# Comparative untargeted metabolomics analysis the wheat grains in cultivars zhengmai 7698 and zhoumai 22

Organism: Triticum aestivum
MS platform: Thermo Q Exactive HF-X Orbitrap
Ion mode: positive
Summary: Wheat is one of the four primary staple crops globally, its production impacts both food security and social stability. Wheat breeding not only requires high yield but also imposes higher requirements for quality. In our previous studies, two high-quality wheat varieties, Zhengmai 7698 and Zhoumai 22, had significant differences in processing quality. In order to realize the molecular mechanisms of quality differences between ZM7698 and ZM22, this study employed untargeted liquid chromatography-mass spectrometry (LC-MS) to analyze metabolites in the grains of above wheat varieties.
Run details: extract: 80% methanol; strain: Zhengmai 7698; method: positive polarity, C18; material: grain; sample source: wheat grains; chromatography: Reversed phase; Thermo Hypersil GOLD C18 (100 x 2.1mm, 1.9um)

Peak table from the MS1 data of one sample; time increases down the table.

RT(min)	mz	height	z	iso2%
8.66	507.2720	9.7e6	1	-
8.66	497.3603	3.5e6	-	-
8.67	263.2370	2.5e7	1	-
8.67	769.3589	2.0e7	1	12
8.67	355.2841	1.7e7	1	-
8.67	763.3419	1.4e7	1	11
8.67	245.2265	1.1e7	1	-
8.67	696.4158	1.1e7	1	-
8.67	785.3237	7.4e6	1	-
8.67	717.3428	7.3e6	1	-
8.67	430.3898	5.6e6	-	-
8.67	570.3205	4.8e6	1	-
8.67	351.1832	4.4e6	2	-
8.67	807.3053	3.9e6	-	-
8.68	301.2138	1.0e7	1	-
8.68	723.3536	7.9e6	1	-
8.68	698.3640	5.4e6	2	-
8.68	373.2349	4.3e6	-	-
8.68	750.9605	4.2e6	2	-
8.69	477.4390	2.8e7	1	-
8.69	455.4569	7.9e6	1	-
8.69	229.2298	5.8e6	-	-
8.69	472.7842	3.6e6	-	-
8.70	344.2108	2.0e7	1	-
8.70	312.1845	1.7e7	1	-
8.70	529.2539	5.2e6	-	-
8.70	437.3025	3.4e6	1	-
8.71	417.2722	1.6e7	1	-
8.71	293.2086	1.5e7	1	-
8.71	315.1907	3.7e6	-	-
8.72	481.3288	1.3e7	1	-
8.73	425.3412	4.6e6	1	-
8.73	765.3870	3.9e6	1	-
8.74	443.2048	1.4e7	1	-
8.74	528.3063	3.8e6	-	-
8.75	522.2568	2.0e7	1	-
8.75	590.2437	4.0e6	-	-
8.75	516.2395	3.7e6	-	-
8.75	457.2327	3.7e6	-	-
8.76	325.2348	1.9e7	1	-
8.76	323.2556	6.8e6	1	-
8.76	544.2644	5.5e6	-	-
8.76	451.3182	4.6e6	1	-
8.76	295.2244	4.3e6	-	-
8.76	258.6236	4.0e6	2	-
8.76	425.2893	3.9e6	-	-
8.77	455.2166	3.7e6	-	-
8.78	411.2866	8.8e6	1	-
8.78	747.4929	8.7e6	-	-
8.79	375.2504	2.7e7	1	-
8.79	411.7695	2.5e7	2	-
8.79	309.2399	2.1e7	1	-
8.79	319.2242	3.9e6	-	-
8.80	939.5917	1.0e7	-	-
8.80	631.4907	8.2e6	1	-
8.80	343.2220	6.8e6	-	-
8.80	194.1151	5.5e6	-	-
8.81	111.0208	4.4e6	-	-
8.82	368.2770	1.4e7	1	-
8.82	278.1456	1.3e7	2	-
8.82	499.3248	6.0e6	1	-
8.82	601.2891	5.3e6	1	-
8.82	352.2455	5.1e6	-	-
8.82	337.2347	4.7e6	-	-
8.82	341.2661	4.2e6	-	-
8.82	555.2927	3.9e6	-	-
8.83	677.3713	1.8e7	1	8
8.83	487.2309	1.6e7	1	-
8.83	740.5194	8.7e6	1	-
8.83	868.5354	7.1e6	-	-
8.83	607.3062	5.8e6	1	-
8.83	936.5236	3.4e6	-	-
8.84	447.2867	2.5e7	1	-
8.84	385.2922	8.7e6	1	-
8.84	362.9262	5.6e6	-	-
8.84	942.5409	5.2e6	-	-
8.84	368.2171	5.1e6	-	-
8.84	591.4982	5.1e6	-	-
8.84	807.0678	4.2e6	-	-
8.85	463.3182	1.2e7	1	-
8.85	473.3445	7.9e6	-	-
8.85	316.2037	7.2e6	-	-
8.85	430.9137	6.9e6	-	-
8.85	618.2270	5.9e6	-	-
8.85	517.3708	5.8e6	1	-
8.85	481.3649	5.3e6	1	-
8.86	513.3191	1.1e7	1	-
8.86	441.3360	7.2e6	1	-
8.86	504.3057	4.5e6	-	-
8.87	362.2000	2.1e7	1	-
8.87	288.9220	1.6e7	-	-
8.87	243.2108	1.1e7	1	-
8.87	467.3501	8.0e6	1	-
8.87	413.3025	4.4e6	-	-
8.88	613.4070	1.7e7	1	-
8.88	553.2976	1.1e7	1	-
8.89	429.3187	1.1e7	1	-
8.89	531.2563	1.0e7	1	-
8.89	300.2497	5.4e6	-	-
8.89	498.9011	3.6e6	-	-
8.90	348.2871	2.4e7	1	-
8.90	266.2477	5.4e6	-	-
8.90	301.0755	4.3e6	-	-
8.90	772.6295	4.1e6	-	-
8.90	748.4959	3.7e6	-	-
8.90	483.3451	3.5e6	-	-
8.91	553.2560	1.5e7	1	-
8.91	461.3023	9.9e6	1	-
8.91	577.5187	3.8e6	-	-
8.91	387.2052	2.1e7	1	-
8.91	393.2219	1.0e7	1	-
8.91	413.2657	5.9e6	-	-
8.91	149.1325	5.2e6	-	-
8.91	371.2283	3.5e6	-	-
8.92	288.2297	2.3e7	1	-
8.92	285.2422	2.1e7	1	-
8.92	344.2171	1.6e7	1	-
8.92	578.4751	7.4e6	1	-
8.92	303.2525	7.2e6	-	-
8.92	575.2830	7.2e6	-	-
8.92	354.1723	6.1e6	-	-
8.92	406.1875	6.0e6	-	-
8.92	370.2262	6.0e6	-	-
8.92	170.1540	5.8e6	-	-
8.92	354.2491	5.2e6	-	-
8.92	142.1226	4.9e6	-	-
8.92	128.1070	4.6e6	-	-
8.92	292.2032	4.5e6	-	-
8.92	273.2216	4.5e6	-	-
8.92	324.2213	4.4e6	-	-
8.92	719.5404	3.6e6	-	-
8.93	494.3239	1.7e7	1	-
8.93	198.1853	8.1e6	-	-
8.93	184.1697	6.6e6	-	-
8.93	212.2010	5.6e6	-	-
8.93	156.1384	5.5e6	-	-
8.93	538.3892	5.0e6	2	-
8.93	674.4435	4.0e6	2	-
8.93	746.2826	3.9e6	-	-
8.93	163.1481	3.7e6	-	-
8.94	516.3060	2.3e7	1	-
8.94	1303.9150	6.8e6	1	31
8.94	1301.9017	6.1e6	-	-
8.94	678.2971	5.8e6	1	-
8.94	135.1168	5.3e6	-	-
8.94	406.2669	4.9e6	2	-
8.94	1041.5883	4.4e6	-	-
8.94	740.2672	4.1e6	-	-
8.94	1021.5232	3.4e6	-	-
8.95	279.6470	2.6e7	2	-
8.95	590.2441	1.4e7	1	-
8.95	604.2919	1.2e7	1	-
8.95	516.2390	1.2e7	1	-
8.95	353.2684	1.2e7	1	-
8.95	658.2310	1.1e7	1	-
8.95	460.2819	8.8e6	-	-
8.95	610.5765	6.0e6	-	-
8.95	584.2267	5.6e6	-	-
8.95	518.2900	5.4e6	2	-
8.95	221.6382	5.3e6	-	-
8.95	385.2435	4.8e6	-	-
8.95	255.2450	4.4e6	-	-
8.95	999.5412	4.3e6	-	-
8.95	673.4358	3.8e6	-	-
8.95	1019.6077	3.7e6	-	-
8.95	439.2222	3.6e6	-	-
8.95	459.3467	3.6e6	-	-
8.96	483.2481	2.3e7	1	-
8.96	258.6234	1.6e7	2	-
8.96	473.1975	7.6e6	-	-
8.96	104.1073	6.4e6	-	-
8.96	487.2129	4.4e6	-	-
8.96	1283.8498	3.7e6	-	-
8.96	497.2660	3.7e6	-	-
8.96	1303.8198	3.5e6	1	94
8.97	184.0734	2.4e7	-	-
8.98	374.3027	2.1e7	1	-
8.98	619.2851	7.3e6	-	-
8.98	619.3095	5.3e6	1	-
8.98	1302.9055	5.2e6	-	-
8.98	304.2629	4.9e6	-	-
8.98	546.3196	4.4e6	-	-
8.98	392.3133	4.0e6	-	-
8.99	522.2820	1.7e7	1	-
8.99	668.9264	5.7e6	2	-
8.99	499.3254	5.0e6	-	-
8.99	649.4490	3.9e6	-	-
8.99	641.2668	3.7e6	-	-
8.99	537.8126	3.5e6	2	-
9.00	544.2643	2.7e7	1	8
9.00	278.1456	2.7e7	2	-
9.00	355.2839	2.2e7	1	-
9.00	607.3062	2.0e7	1	-
9.00	514.2901	1.8e7	1	-
9.00	601.2889	1.6e7	1	-
9.00	245.2264	1.6e7	1	-
9.00	555.2931	9.7e6	1	-
9.00	534.3632	8.6e6	1	-
9.00	254.2407	7.9e6	-	-
9.00	1320.8800	7.4e6	1	97
